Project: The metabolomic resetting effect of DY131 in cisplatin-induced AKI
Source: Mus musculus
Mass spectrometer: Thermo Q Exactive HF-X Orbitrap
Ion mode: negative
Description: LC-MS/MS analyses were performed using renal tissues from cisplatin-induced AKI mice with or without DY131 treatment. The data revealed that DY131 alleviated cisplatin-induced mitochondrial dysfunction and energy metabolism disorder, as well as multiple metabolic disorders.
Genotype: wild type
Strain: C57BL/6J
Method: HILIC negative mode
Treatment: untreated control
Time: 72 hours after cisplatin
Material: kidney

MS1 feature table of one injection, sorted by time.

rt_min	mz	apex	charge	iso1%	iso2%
2.36	715.512	9.0e4	-	-	-
2.36	72.008	3.8e4	-	-	-
2.36	167.118	3.2e4	-	-	-
2.36	233.154	2.9e4	-	-	-
2.37	791.565	6.8e4	-	-	-
2.37	156.065	5.5e4	-	-	-
2.40	164.001	2.0e5	-	-	-
2.40	470.855	5.2e4	-	-	-
2.40	251.115	3.9e4	-	-	-
2.40	258.025	3.2e4	-	-	-
2.40	249.153	2.9e4	-	-	-
2.42	207.050	6.3e4	-	-	-
2.43	179.996	4.2e4	-	-	-
2.43	199.169	3.6e4	-	-	-
2.45	790.562	1.3e5	-	-	-
2.45	794.583	1.3e5	-	-	-
2.45	605.405	1.1e5	1	28	-
2.45	142.050	6.4e4	-	-	-
2.45	110.023	6.3e4	-	-	-
2.46	106.040	2.0e5	-	-	-
2.46	147.029	1.9e5	-	-	-
2.46	716.521	7.0e4	1	33	-
2.46	712.491	4.4e4	-	-	-
2.48	112.014	1.9e5	-	-	-
2.48	253.031	6.3e4	-	-	-
2.48	215.014	3.4e4	-	-	-
2.48	323.022	3.0e4	-	-	-
2.49	88.003	2.2e5	-	-	-
2.49	714.506	1.6e5	-	-	-
2.49	103.039	6.1e4	-	-	-
2.49	472.853	4.5e4	-	-	-
2.49	747.982	3.8e4	-	-	-
2.49	391.124	3.6e4	-	-	-
2.49	517.256	3.3e4	-	-	-
2.51	248.079	7.9e4	-	-	-
2.51	254.014	7.2e4	-	-	-
2.51	324.077	6.0e4	-	-	-
2.51	213.016	5.3e4	-	-	-
2.52	145.024	2.0e5	-	-	-
2.52	156.000	6.4e4	-	-	-
2.52	162.041	5.3e4	-	-	-
2.52	499.246	4.6e4	-	-	-
2.54	251.078	1.4e5	-	-	-
2.54	156.990	1.4e5	-	-	-
2.54	169.016	8.7e4	-	-	-
2.54	139.937	8.0e4	-	-	-
2.54	207.087	7.2e4	-	-	-
2.54	331.103	6.3e4	-	-	-
2.54	158.910	2.8e4	-	-	-
2.55	257.077	2.3e5	-	-	-
2.55	226.996	1.0e5	-	-	-
2.55	276.036	6.8e4	-	-	-
2.55	172.024	6.7e4	-	-	-
2.55	275.052	5.9e4	-	-	-
2.55	241.072	5.6e4	-	-	-
2.55	228.009	4.3e4	-	-	-
2.55	337.069	4.0e4	-	-	-
2.57	202.090	1.6e5	-	-	-
2.57	737.476	8.1e4	-	-	-
2.57	283.083	7.0e4	-	-	-
2.57	723.979	6.9e4	-	-	-
2.57	281.088	5.9e4	-	-	-
2.57	285.055	4.4e4	-	-	-
2.58	218.006	5.5e4	-	-	-
2.58	239.076	5.3e4	-	-	-
2.58	262.056	3.9e4	-	-	-
2.58	174.011	3.5e4	-	-	-
2.60	168.032	7.7e4	-	-	-
2.60	192.050	7.5e4	-	-	-
2.61	783.517	2.0e5	-	-	-
2.61	765.503	2.0e5	-	-	-
2.61	299.098	1.7e5	-	-	-
2.61	234.061	1.4e5	-	-	-
2.61	226.012	1.3e5	-	-	-
2.61	238.144	1.2e5	-	-	-
2.61	103.980	6.8e4	-	-	-
2.61	212.040	5.8e4	-	-	-
2.63	323.088	1.9e5	-	-	-
2.63	187.018	1.1e5	-	-	-
2.63	250.144	8.0e4	-	-	-
2.64	271.075	6.5e4	-	-	-
2.64	734.475	5.7e4	-	-	-
2.64	93.033	5.3e4	-	-	-
2.66	128.016	1.9e5	-	-	-
2.66	169.007	1.0e5	-	-	-
2.66	143.107	8.1e4	-	-	-
2.66	240.160	6.6e4	-	-	-
2.67	872.579	2.3e5	-	-	-
2.67	84.008	1.9e5	-	-	-
2.67	226.144	1.6e5	-	-	-
2.67	252.160	4.7e4	-	-	-
2.70	244.976	7.7e4	-	-	-
2.70	97.028	7.2e4	-	-	-
2.70	91.029	6.6e4	-	-	-
2.72	760.527	1.9e5	-	-	-
2.72	170.020	6.9e4	-	-	-
2.72	470.984	4.2e4	-	-	-
2.72	308.186	4.1e4	-	-	-
2.73	164.020	1.5e5	-	-	-
2.73	810.505	1.3e5	-	-	-
2.73	228.160	1.1e5	-	-	-
2.73	223.081	6.4e4	-	-	-
2.73	144.029	6.2e4	-	-	-
2.73	236.105	5.8e4	-	-	-
2.73	312.172	4.9e4	-	-	-
2.73	235.973	3.6e4	-	-	-
2.75	187.087	1.2e5	-	-	-
2.75	533.288	8.9e4	-	-	-
2.76	720.496	1.3e5	-	-	-
2.76	154.036	1.0e5	-	-	-
2.76	142.050	7.5e4	-	-	-
2.76	339.199	5.4e4	-	-	-
2.78	826.594	1.7e5	1	52	-
2.78	836.582	1.1e5	-	-	-
2.78	123.901	5.6e4	-	-	-
2.78	221.154	3.7e4	-	-	-
2.79	275.051	4.3e4	-	-	-
2.79	278.987	3.9e4	-	-	-
2.81	822.565	2.3e5	1	58	-
2.81	302.917	1.2e5	-	-	-
2.81	300.920	1.2e5	-	-	-
2.81	245.093	1.0e5	-	-	-
2.81	725.528	9.0e4	-	-	-
2.81	78.918	2.6e4	-	-	-
2.82	240.019	2.0e5	-	-	-
2.82	149.985	1.0e5	-	-	-
2.82	251.115	4.6e4	-	-	-
2.84	752.521	1.8e5	1	52	-
2.84	85.003	1.7e5	-	-	-
2.84	700.527	1.3e5	-	-	-
2.84	698.511	9.7e4	-	-	-
2.87	114.018	1.9e5	-	-	-
2.87	179.093	1.4e5	-	-	-
2.88	204.066	1.6e5	-	-	-
2.88	130.086	9.8e4	-	-	-
2.90	747.478	2.1e5	2	93	-
2.90	1006.576	1.7e5	-	-	-
2.90	735.478	1.7e5	-	-	-
2.90	420.053	8.7e4	-	-	-
2.90	73.028	6.8e4	-	-	-
2.91	333.093	2.1e5	-	-	-
2.91	355.089	1.9e5	-	-	-
2.91	712.490	1.9e5	-	-	-
2.91	319.078	1.8e5	-	-	-
2.91	347.072	1.5e5	-	-	-
2.91	417.078	1.4e5	-	-	-
2.91	1008.592	1.2e5	-	-	-
2.91	96.959	1.1e5	-	-	-
2.91	105.018	6.5e4	-	-	-
2.93	1010.607	1.8e5	-	-	-
2.93	394.037	8.7e4	-	-	-
2.93	127.014	6.6e4	-	-	-
2.94	157.122	1.6e5	-	-	-
2.94	735.978	1.6e5	-	-	-
2.94	465.098	1.4e5	-	-	-
2.94	161.044	1.4e5	-	-	-
2.94	136.942	1.2e5	-	-	-
2.94	289.067	1.2e5	-	-	-
2.94	765.505	7.9e4	-	-	-
2.94	367.044	7.8e4	-	-	-
2.96	509.113	2.0e5	-	-	-
2.96	128.034	1.7e5	-	-	-
2.96	736.986	1.5e5	-	-	-
2.96	100.003	1.5e5	-	-	-
2.96	401.050	1.4e5	-	-	-
2.96	144.029	9.6e4	-	-	-
2.97	297.152	1.7e5	-	-	-
2.97	191.978	1.0e5	-	-	-
2.97	156.990	9.2e4	-	-	-
2.97	78.958	8.0e4	-	-	-
2.99	592.364	1.3e5	-	-	-
2.99	168.012	9.5e4	-	-	-
3.02	450.205	1.5e5	-	-	-
3.02	794.547	1.4e5	-	-	-
3.06	402.126	2.2e5	-	-	-
3.08	178.017	2.3e5	-	-	-
3.08	770.529	2.1e5	-	-	-
3.08	826.549	1.5e5	-	-	-
3.08	241.011	1.3e5	-	-	-
3.11	107.035	2.1e5	-	-	-
3.11	103.002	1.5e5	-	-	-
3.11	185.021	1.2e5	-	-	-
3.12	198.016	2.3e5	-	-	-
3.12	96.921	2.3e5	-	-	-
3.12	327.180	2.1e5	-	-	-
3.14	339.115	2.1e5	-	-	-
3.14	259.022	1.8e5	-	-	-
3.14	253.092	1.7e5	-	-	-
3.14	190.036	1.5e5	-	-	-
3.15	197.092	1.3e5	-	-	-
3.17	837.340	7.4e4	-	-	-
3.18	89.968	2.1e5	-	-	-
3.18	70.945	1.9e5	-	-	-
3.18	125.945	1.8e5	-	-	-
3.18	72.942	1.4e5	-	-	-
3.18	165.836	5.6e4	-	-	-
3.18	354.985	5.3e4	-	-	-
3.18	836.007	5.0e4	-	-	-
3.20	132.867	2.2e5	-	-	-
3.21	164.838	6.1e4	-	-	-
